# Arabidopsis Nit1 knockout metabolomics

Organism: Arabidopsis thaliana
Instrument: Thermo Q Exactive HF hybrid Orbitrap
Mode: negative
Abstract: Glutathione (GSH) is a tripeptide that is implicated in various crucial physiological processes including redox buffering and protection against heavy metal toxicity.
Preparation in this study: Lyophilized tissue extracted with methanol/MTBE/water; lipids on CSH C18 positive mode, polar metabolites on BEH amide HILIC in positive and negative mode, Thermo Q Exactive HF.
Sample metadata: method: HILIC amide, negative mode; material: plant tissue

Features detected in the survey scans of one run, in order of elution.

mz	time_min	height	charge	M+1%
119.0339	4.77	1.1e6	-	-
258.0293	4.77	7.7e5	1	9
289.0679	4.77	5.7e5	1	14
486.1409	4.77	3.1e5	-	-
243.0622	4.78	1.5e6	1	11
231.0097	4.78	8.4e5	-	-
319.8983	4.78	6.6e5	-	-
119.0271	4.78	5.6e5	-	-
96.9589	4.78	5.2e5	-	-
294.9586	4.78	4.4e5	-	-
321.8953	4.78	4.1e5	-	-
162.8382	4.78	3.9e5	-	-
306.0581	4.78	2.7e5	-	-
331.9481	4.78	2.5e5	-	-
480.1010	4.78	2.5e5	-	-
233.0068	4.78	2.5e5	-	-
119.0299	4.78	2.5e5	-	-
357.8723	4.78	2.2e5	-	-
312.0953	4.78	9.0e5	1	16
315.8848	4.81	9.0e5	-	-
351.8617	4.81	8.0e5	1	7
317.8817	4.81	4.9e5	-	-
160.8411	4.81	4.0e5	-	-
214.8796	4.81	3.6e5	-	-
194.1029	4.81	1.1e6	-	-
197.8074	4.81	5.4e5	-	-
195.8104	4.81	3.7e5	-	-
253.9400	4.81	2.8e5	-	-
199.8046	4.81	2.3e5	-	-
370.1874	4.82	6.3e5	-	-
187.8604	4.82	5.1e5	-	-
642.2055	4.82	2.4e5	-	-
379.1249	4.83	1.7e6	1	18
399.0936	4.83	1.6e6	-	-
189.8575	4.83	3.0e5	-	-
254.0279	4.83	2.7e5	-	-
71.0125	4.83	3.0e6	-	-
190.0504	4.83	1.9e6	1	10
100.0028	4.83	1.7e6	1	3
132.8668	4.83	1.4e6	-	-
72.9918	4.83	1.2e6	-	-
134.8639	4.83	9.2e5	-	-
89.0232	4.83	8.2e5	-	-
117.0182	4.83	6.9e5	-	-
136.8621	4.83	4.0e5	-	-
190.9279	4.83	3.4e5	-	-
395.0986	4.83	3.0e5	-	-
228.0836	4.83	2.7e5	-	-
173.0504	4.83	2.5e5	-	-
353.1088	4.83	2.2e5	-	-
381.0831	4.83	2.2e5	-	-
385.1508	4.84	9.1e5	1	18
272.0263	4.84	3.7e5	-	-
227.0064	4.84	2.5e5	-	-
74.9897	4.85	1.9e6	-	-
146.9650	4.87	3.1e5	-	-
91.0025	4.88	2.2e6	-	-
116.9274	4.89	9.2e5	-	-
122.0317	4.89	8.8e5	-	-
311.1351	4.89	6.0e5	-	-
387.0760	4.89	3.1e5	-	-
429.0678	4.90	1.6e6	1	22
614.1738	4.90	4.7e5	1	30
161.9680	4.90	9.0e5	-	-
551.1779	4.91	2.1e6	1	30
456.2246	4.91	3.4e5	1	27
71.0125	4.92	2.6e6	-	-
72.9918	4.93	8.9e5	-	-
116.9274	4.93	8.5e5	-	-
352.1041	4.93	4.7e5	-	-
91.0025	4.93	2.0e6	-	-
83.0126	4.93	8.8e5	-	-
139.0503	4.93	5.6e5	-	-
239.0771	4.93	4.4e5	1	9
641.1566	4.93	3.6e5	1	20
89.0232	4.95	2.9e6	-	-
640.1533	4.96	1.0e6	-	-
623.1629	4.96	5.6e5	1	31
767.1696	4.96	4.5e5	1	37
486.1411	4.96	3.2e6	1	26
379.0158	4.96	2.6e6	1	14
161.0083	4.96	1.9e6	1	6
288.9296	4.96	7.7e5	1	9
381.0315	4.96	7.6e5	1	13
197.0120	4.96	3.5e5	-	-
91.0024	4.97	2.0e6	-	-
112.9868	4.99	3.1e6	-	-
416.1059	4.99	1.9e6	1	16
100.0028	4.99	1.1e6	-	-
516.1517	4.99	4.0e5	-	-
335.9857	4.99	2.9e5	1	10
261.8943	4.99	2.2e5	-	-
83.0126	4.99	6.6e5	-	-
91.0025	5.00	2.0e6	-	-
194.1029	5.00	9.1e5	1	8
96.9589	5.02	1.4e6	-	-
556.0665	5.02	8.0e5	1	19
134.8936	5.02	7.1e5	-	-
119.0271	5.02	4.9e5	-	-
119.0298	5.02	2.5e5	-	-
465.0920	5.02	2.2e5	-	-
197.8075	5.03	2.1e6	-	-
195.8104	5.03	1.6e6	-	-
85.0283	5.03	1.3e6	-	-
351.8617	5.03	1.2e6	1	9
199.8045	5.03	1.2e6	-	-
315.8848	5.03	1.1e6	-	-
317.8818	5.03	7.4e5	-	-
83.0126	5.03	6.5e5	-	-
355.8554	5.03	3.3e5	-	-
389.1247	5.03	2.4e5	-	-
136.8906	5.03	2.2e5	-	-
75.0074	5.03	3.0e5	-	-
551.1779	5.05	2.3e6	1	31
72.9918	5.05	7.9e5	-	-
101.0232	5.05	5.8e5	-	-
224.0046	5.05	4.9e5	1	5
214.9961	5.05	4.1e5	-	-
85.0283	5.06	1.4e6	-	-
242.0154	5.06	6.6e5	1	5
614.1737	5.06	5.7e5	1	26
91.0025	5.07	1.9e6	-	-
132.8668	5.07	1.4e6	-	-
116.9274	5.07	8.5e5	-	-
136.8621	5.07	4.5e5	-	-
205.9939	5.07	2.8e5	-	-
75.0075	5.08	2.5e6	1	3
85.0283	5.08	1.2e6	-	-
89.0232	5.08	6.8e5	-	-
146.9650	5.08	3.7e5	-	-
283.0310	5.08	2.5e5	-	-
277.0203	5.09	2.3e6	1	10
112.9869	5.09	2.2e6	-	-
91.0025	5.09	2.1e6	-	-
399.1698	5.09	4.8e5	1	19
422.1310	5.09	2.2e5	-	-
681.1687	5.10	8.7e5	1	31
364.1254	5.11	3.0e6	1	13
640.1533	5.11	2.8e6	1	29
112.9868	5.11	2.7e6	-	-
132.8668	5.11	1.5e6	-	-
134.8639	5.11	9.5e5	-	-
623.1628	5.11	7.2e5	1	36
613.1340	5.11	7.0e5	1	33
83.0126	5.11	5.5e5	-	-
331.0939	5.11	5.0e5	1	15
156.0657	5.11	4.7e5	1	8
318.1197	5.11	3.9e5	1	15
665.1739	5.11	3.4e5	1	34
100.0109	5.11	2.9e5	-	-
64.1288	5.11	2.8e5	-	-
252.0516	5.11	2.4e5	-	-
379.1250	5.11	2.2e5	-	-
416.1059	5.12	3.3e6	1	18
91.0024	5.12	1.9e6	-	-
261.0254	5.13	1.6e6	1	9
319.0308	5.13	3.7e5	1	17
576.1124	5.13	3.7e5	-	-
516.1517	5.13	2.9e5	1	29
297.1193	5.14	1.4e6	1	13
85.0282	5.14	1.3e6	-	-
116.9275	5.14	7.2e5	-	-
134.8936	5.14	6.6e5	-	-
197.8074	5.16	2.3e6	-	-
195.8104	5.16	1.8e6	1	3
96.9589	5.16	1.3e6	-	-
199.8045	5.16	1.1e6	-	-
134.8938	5.16	7.4e5	-	-
542.0506	5.16	7.1e5	-	-
160.8411	5.16	6.4e5	-	-
115.5232	5.16	2.7e5	-	-
136.8906	5.16	2.4e5	-	-
201.8016	5.16	2.4e5	-	-
164.8353	5.16	2.3e5	-	-
351.8616	5.16	1.6e6	1	7
315.8847	5.16	1.4e6	1	7
96.9589	5.16	1.3e6	-	-
72.9918	5.16	6.5e5	-	-
355.8555	5.16	4.2e5	-	-
243.8992	5.16	3.4e5	-	-
129.0376	5.16	3.3e5	-	-
421.1655	5.16	3.0e5	-	-
187.8604	5.18	1.4e6	1	4
214.8797	5.18	1.2e6	1	2
112.9868	5.19	1.9e6	-	-
71.0125	5.19	1.0e6	-	-
162.8382	5.19	5.8e5	-	-
241.8989	5.19	4.4e5	-	-
371.0986	5.19	4.0e5	1	20
301.0203	5.19	3.8e5	1	7
189.0035	5.22	1.1e6	1	6
96.9588	5.22	9.5e5	-	-
341.0849	5.23	1.6e6	1	12
71.0125	5.23	9.0e5	-	-
311.1351	5.23	3.5e5	1	19
487.1251	5.23	1.7e6	1	25
85.0282	5.23	8.3e5	-	-
322.0934	5.23	7.7e5	1	16
297.1193	5.24	2.9e6	1	12
72.9918	5.24	6.1e5	-	-
